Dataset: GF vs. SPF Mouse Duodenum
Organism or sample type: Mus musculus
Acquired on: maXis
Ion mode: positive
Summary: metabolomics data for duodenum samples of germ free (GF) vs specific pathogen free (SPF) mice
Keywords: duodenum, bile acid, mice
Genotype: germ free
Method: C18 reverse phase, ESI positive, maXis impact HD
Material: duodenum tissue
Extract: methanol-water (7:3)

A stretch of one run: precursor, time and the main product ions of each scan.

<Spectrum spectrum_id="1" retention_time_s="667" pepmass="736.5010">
<m_z>88.1211 153.1691 203.1279 279.0872 279.2375 307.8962 383.1709 387.2753 435.1681 535.1000 614.4335 675.4802 733.4833 733.5691 733.9864 734.5207 734.9906 736.5078</m_z>
<I>17.9 19.0 17.9 21.3 19.0 18.1 17.9 19.3 20.1 18.4 17.9 18.7 100.0 20.4 37.1 23.8 21.8 45.4</I>
</Spectrum>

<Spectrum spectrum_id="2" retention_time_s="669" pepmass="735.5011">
<m_z>193.0915 221.0903 237.0791 239.0914 298.1030 361.1313 547.6232 561.3332 563.3508 619.4107 621.3698 673.4782 675.4783 676.4609 707.7134 733.4863 734.0005 735.4971</m_z>
<I>23.6 15.6 23.8 34.8 18.8 16.9 16.9 20.1 17.6 18.5 25.6 28.4 30.9 25.6 17.2 47.1 21.7 100.0</I>
</Spectrum>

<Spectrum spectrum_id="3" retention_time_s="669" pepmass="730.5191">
<m_z>84.0988 87.0497 140.9601 239.0965 240.0908 293.1792 387.0839 400.7778 453.3175 555.4053 555.5552 618.4013 685.4363 686.4397 727.9568 728.4931 728.9869 730.5207</m_z>
<I>17.3 19.0 16.3 25.8 23.8 17.3 16.8 16.5 18.7 21.9 17.0 20.2 25.0 38.7 17.5 22.6 19.0 100.0</I>
</Spectrum>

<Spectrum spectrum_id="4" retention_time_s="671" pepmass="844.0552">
<m_z>83.8656 87.0517 115.0832 139.0737 145.0914 146.0964 185.1170 200.1237 203.1344 229.1412 258.1666 259.1665 261.1716 784.3917 840.6532 841.5861 842.0766 844.0535</m_z>
<I>12.0 51.5 11.8 11.6 32.4 12.5 12.0 34.8 52.1 20.7 24.3 13.9 14.6 13.7 15.9 26.9 20.2 100.0</I>
</Spectrum>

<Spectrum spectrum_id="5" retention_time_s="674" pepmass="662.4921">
<m_z>153.0951 194.1298 230.8817 231.0508 233.0251 266.9618 268.8293 284.8219 285.8124 301.8047 321.1397 357.2351 381.2583 493.3509 550.3677 551.3802 607.4019 662.4946</m_z>
<I>11.4 13.6 11.4 12.0 15.7 11.2 11.8 19.6 12.6 12.2 11.2 12.4 12.0 11.8 19.6 11.6 19.3 100.0</I>
</Spectrum>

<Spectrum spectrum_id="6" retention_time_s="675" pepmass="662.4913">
<m_z>171.9532 175.1374 199.8825 229.1420 308.1772 327.1555 405.0262 421.3112 434.0855 443.3119 449.2782 477.2535 489.3057 495.2630 550.3669 573.4438 660.4219 662.4900</m_z>
<I>10.3 12.8 9.3 10.9 12.2 9.7 9.5 9.8 9.2 14.3 9.2 9.8 11.5 11.8 38.8 10.3 9.3 100.0</I>
</Spectrum>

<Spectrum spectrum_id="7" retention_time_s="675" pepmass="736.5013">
<m_z>55.0673 117.0953 162.0998 221.0827 237.0873 239.0932 240.0932 287.1918 300.1044 369.2128 393.2655 405.2382 433.3362 500.9919 673.4871 694.9719 733.4772 736.5008</m_z>
<I>25.6 25.2 29.4 28.6 24.0 100.0 23.7 22.9 24.4 24.4 22.9 25.6 24.0 23.7 23.3 23.3 56.9 50.0</I>
</Spectrum>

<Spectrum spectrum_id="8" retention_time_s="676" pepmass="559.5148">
<m_z>90.9838 96.9247 101.0656 161.9358 184.8931 186.9145 223.8744 294.8904 357.1795 358.1465 371.1844 393.0710 450.8365 515.3124 556.4474 557.0743 557.5389 559.5162</m_z>
<I>17.2 12.2 15.1 13.6 14.4 12.4 12.9 13.2 13.2 15.1 15.3 16.7 14.4 18.4 14.1 13.6 12.9 100.0</I>
</Spectrum>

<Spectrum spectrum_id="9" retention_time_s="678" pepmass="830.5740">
<m_z>145.0865 157.1079 200.1273 226.9542 243.0687 258.1625 306.1787 307.1499 352.1746 352.9837 567.7416 768.5391 770.5453 771.5608 826.4506 827.3594 828.5594 830.5718</m_z>
<I>8.4 8.0 10.2 10.3 11.4 10.7 8.4 8.7 15.0 9.1 9.7 8.7 24.0 11.2 10.2 8.0 18.4 100.0</I>
</Spectrum>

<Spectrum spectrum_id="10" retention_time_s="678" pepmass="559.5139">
<m_z>66.0898 96.9304 115.0780 118.9807 195.1060 218.1442 219.0200 226.9534 246.9924 258.9936 389.1784 399.1870 405.3147 449.2881 511.4401 514.4971 515.3247 559.5154</m_z>
<I>12.7 16.1 15.9 15.6 13.8 14.1 14.7 20.6 13.6 12.7 15.0 13.6 13.4 13.4 12.5 12.9 17.2 100.0</I>
</Spectrum>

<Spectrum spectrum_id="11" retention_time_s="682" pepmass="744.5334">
<m_z>107.9754 138.0578 173.1567 238.0705 244.1386 251.0918 253.1403 259.1818 288.1194 370.9035 438.1949 459.2520 579.5285 632.4117 639.4313 688.5070 742.5206 744.5320</m_z>
<I>11.9 12.8 12.6 11.2 11.4 15.0 11.0 14.1 23.6 12.1 11.4 11.0 11.0 12.2 11.2 14.8 31.3 100.0</I>
</Spectrum>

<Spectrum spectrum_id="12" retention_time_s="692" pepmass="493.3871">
<m_z>115.0849 149.1349 175.9600 198.9993 213.0114 219.1253 241.2508 267.0604 269.1399 304.9741 309.8164 336.8075 371.1546 381.2661 382.2664 453.3694 473.4247 493.3882</m_z>
<I>17.6 15.9 13.8 13.5 15.9 14.5 15.0 14.2 27.5 15.0 16.4 17.4 15.7 39.4 29.2 14.0 14.2 100.0</I>
</Spectrum>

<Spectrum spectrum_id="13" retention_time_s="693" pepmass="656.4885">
<m_z>129.0620 164.9756 184.8878 190.1202 192.1412 206.0513 219.0708 226.9676 264.1290 276.9212 283.1181 284.8198 295.9229 371.1700 487.4148 544.3570 546.3797 656.4850</m_z>
<I>13.4 12.8 14.0 14.0 14.3 13.0 15.1 13.8 13.4 12.5 12.5 13.0 13.0 18.3 13.2 55.3 30.4 100.0</I>
</Spectrum>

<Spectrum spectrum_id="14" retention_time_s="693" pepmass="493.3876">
<m_z>90.9833 137.1146 146.9199 176.0789 184.8889 223.1413 245.8174 269.1389 336.8033 351.9034 358.2336 378.2507 379.7793 381.2631 382.2653 384.7658 438.7644 493.3886</m_z>
<I>10.3 8.2 8.7 9.5 13.9 8.4 8.2 22.9 12.2 8.2 8.0 8.9 9.9 61.5 35.6 8.2 9.6 100.0</I>
</Spectrum>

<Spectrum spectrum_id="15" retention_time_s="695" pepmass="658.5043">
<m_z>114.1404 179.0750 234.9851 371.2286 432.2329 432.2652 433.2488 434.2543 544.3649 545.3666 546.3746 547.3829 549.3458 595.4626 655.5627 656.4879 656.5695 658.5045</m_z>
<I>4.2 6.9 3.8 3.7 8.9 4.2 8.3 9.9 12.1 5.2 12.7 9.9 4.5 4.0 3.9 43.9 4.9 100.0</I>
</Spectrum>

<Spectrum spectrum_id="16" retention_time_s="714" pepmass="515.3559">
<m_z>107.9731 123.0880 123.1145 139.0815 140.9679 153.1306 162.9982 168.9855 176.0780 184.9855 260.1866 284.2719 318.7915 340.2077 354.8109 363.7974 513.4178 515.3564</m_z>
<I>14.4 15.3 13.2 13.7 13.7 14.4 13.2 13.9 19.6 14.1 15.3 14.9 16.5 15.3 24.8 16.7 40.1 100.0</I>
</Spectrum>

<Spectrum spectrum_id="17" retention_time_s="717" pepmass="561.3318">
<m_z>207.1418 226.1761 255.2296 341.1752 349.2005 351.2950 391.1902 405.1001 502.3974 514.9686 515.3408 515.4018 516.3135 536.3887 559.3875 559.5180 559.6324 561.3316</m_z>
<I>13.6 12.9 16.1 17.0 12.9 14.5 15.9 11.3 12.6 11.7 10.1 12.0 12.0 11.0 40.0 21.4 15.6 100.0</I>
</Spectrum>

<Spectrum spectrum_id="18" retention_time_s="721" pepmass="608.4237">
<m_z>187.0058 203.1240 339.2344 365.9630 368.8703 389.0020 397.1838 423.0739 423.2948 465.7470 468.4407 472.3339 473.0167 514.9848 538.1791 568.9794 606.4384 608.4229</m_z>
<I>12.6 8.5 10.7 8.6 8.6 10.0 9.0 8.5 9.2 8.3 10.6 10.4 8.8 9.9 9.5 9.0 8.8 100.0</I>
</Spectrum>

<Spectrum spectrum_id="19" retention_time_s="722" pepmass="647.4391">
<m_z>158.9661 220.2005 244.0888 263.1007 273.1614 375.3892 415.2519 453.2451 503.3718 508.2045 608.4208 609.4310 610.4230 618.2144 626.4264 645.3035 645.4011 647.4361</m_z>
<I>8.6 8.7 8.6 11.0 10.2 13.9 9.9 11.0 9.5 9.7 100.0 32.3 14.2 9.7 9.9 10.0 12.3 29.7</I>
</Spectrum>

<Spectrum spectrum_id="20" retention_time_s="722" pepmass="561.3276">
<m_z>124.0958 138.9130 141.0979 157.0070 158.9678 167.1073 199.0085 216.1044 222.9755 299.2090 311.1262 331.1109 516.3181 540.3984 559.3821 559.4701 559.5162 561.3302</m_z>
<I>12.3 12.9 14.4 13.6 14.4 14.4 14.9 13.3 13.8 16.2 12.9 12.7 12.0 12.5 48.8 16.6 35.7 100.0</I>
</Spectrum>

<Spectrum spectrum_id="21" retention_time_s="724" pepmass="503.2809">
<m_z>59.9729 135.0094 184.9854 195.1071 200.8602 212.1075 227.0031 258.8127 273.0978 297.1009 307.1516 341.2055 387.2341 387.2693 457.2751 458.2783 501.3470 503.2814</m_z>
<I>16.3 19.3 17.8 19.9 18.1 18.7 17.8 20.2 18.1 18.4 23.8 17.2 16.9 23.2 35.8 28.0 19.3 100.0</I>
</Spectrum>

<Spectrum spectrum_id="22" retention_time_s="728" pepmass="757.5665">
<m_z>200.1307 229.1460 273.2121 274.9200 297.0932 315.2053 327.0131 420.8945 452.7766 483.1492 503.8144 515.3768 589.3337 645.4539 675.0539 720.4526 755.4588 757.5692</m_z>
<I>11.9 11.7 11.9 11.7 11.2 13.5 11.6 11.6 12.7 13.1 12.7 15.1 11.6 20.6 11.7 12.9 11.6 100.0</I>
</Spectrum>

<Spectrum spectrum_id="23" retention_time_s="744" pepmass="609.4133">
<m_z>134.0264 141.0943 153.0630 170.0686 176.0646 180.9003 185.2005 252.8781 276.9247 293.1342 299.3011 319.2187 359.0067 381.2852 406.9326 548.2686 606.6900 609.4116</m_z>
<I>13.0 14.2 14.9 15.8 13.0 14.2 14.0 13.5 12.8 28.2 15.6 12.8 13.8 13.3 13.0 16.8 12.6 100.0</I>
</Spectrum>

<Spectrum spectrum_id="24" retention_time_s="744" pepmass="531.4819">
<m_z>80.9641 158.9678 163.0096 175.0006 184.8882 194.0134 216.9331 226.8759 226.9492 259.1181 273.1420 309.1350 334.8041 399.2858 485.3048 489.3497 529.4865 531.4811</m_z>
<I>11.6 18.7 12.5 13.1 21.2 12.0 12.5 16.0 14.3 16.3 11.8 16.3 12.2 14.7 13.4 11.8 14.3 100.0</I>
</Spectrum>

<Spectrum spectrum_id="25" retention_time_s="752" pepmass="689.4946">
<m_z>135.0111 185.1442 186.1273 189.0540 216.9277 253.1033 288.9537 319.9232 361.2674 432.9775 481.3369 577.3705 620.5196 686.4354 687.4326 687.4880 687.5262 689.4949</m_z>
<I>8.3 10.6 11.7 8.5 8.5 9.5 9.4 7.8 7.7 9.1 9.1 15.2 9.5 20.0 12.9 9.1 14.6 100.0</I>
</Spectrum>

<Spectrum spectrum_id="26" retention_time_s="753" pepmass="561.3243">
<m_z>133.1079 183.0567 185.9240 188.8764 192.0449 215.0291 226.9544 274.0174 345.2996 443.2755 497.1699 515.3169 515.3552 525.2261 558.3796 559.3800 559.5139 561.3289</m_z>
<I>14.7 15.2 13.0 14.1 14.5 14.3 15.4 14.9 14.5 13.6 17.8 14.9 14.9 14.5 13.4 100.0 80.4 73.6</I>
</Spectrum>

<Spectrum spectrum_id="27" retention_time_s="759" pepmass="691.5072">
<m_z>87.0546 158.9919 166.0872 190.9247 200.1270 204.9787 218.0764 243.0808 255.1242 322.2054 421.2339 508.9340 577.3652 579.3184 579.3835 689.4414 689.4902 691.5075</m_z>
<I>6.1 6.3 5.4 5.6 6.6 5.9 6.5 5.4 5.6 6.7 5.4 5.9 6.9 6.2 14.4 13.9 27.3 100.0</I>
</Spectrum>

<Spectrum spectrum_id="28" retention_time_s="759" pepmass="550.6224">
<m_z>73.0399 128.9506 206.9328 218.9226 229.0126 244.0674 260.9483 280.9934 284.9109 313.1743 382.8315 384.9191 416.9664 423.0896 461.5598 462.1067 481.3311 550.6236</m_z>
<I>13.9 9.9 10.8 9.9 10.6 10.6 10.6 10.2 9.9 10.2 12.1 17.9 10.8 10.2 10.6 11.5 13.3 100.0</I>
</Spectrum>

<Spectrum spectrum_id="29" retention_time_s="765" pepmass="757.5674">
<m_z>96.9342 157.1226 226.9517 231.1019 256.2620 257.9098 394.2343 431.2654 458.1070 482.9765 487.1225 493.4872 515.3810 691.5133 720.0118 734.6796 754.7752 757.5659</m_z>
<I>8.6 8.4 13.7 9.5 8.7 8.7 10.6 9.5 9.2 9.3 8.4 8.4 9.8 12.7 8.9 11.8 8.7 100.0</I>
</Spectrum>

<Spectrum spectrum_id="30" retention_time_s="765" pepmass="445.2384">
<m_z>148.9885 158.9718 176.0908 176.8381 190.9714 193.0123 216.1608 216.2601 225.1872 278.1450 318.0973 362.3513 379.1841 399.2326 400.2399 405.1660 443.3188 445.2407</m_z>
<I>11.5 10.0 16.9 10.9 9.2 10.0 14.2 10.0 16.3 11.9 11.7 9.4 11.3 24.7 13.4 12.5 15.1 100.0</I>
</Spectrum>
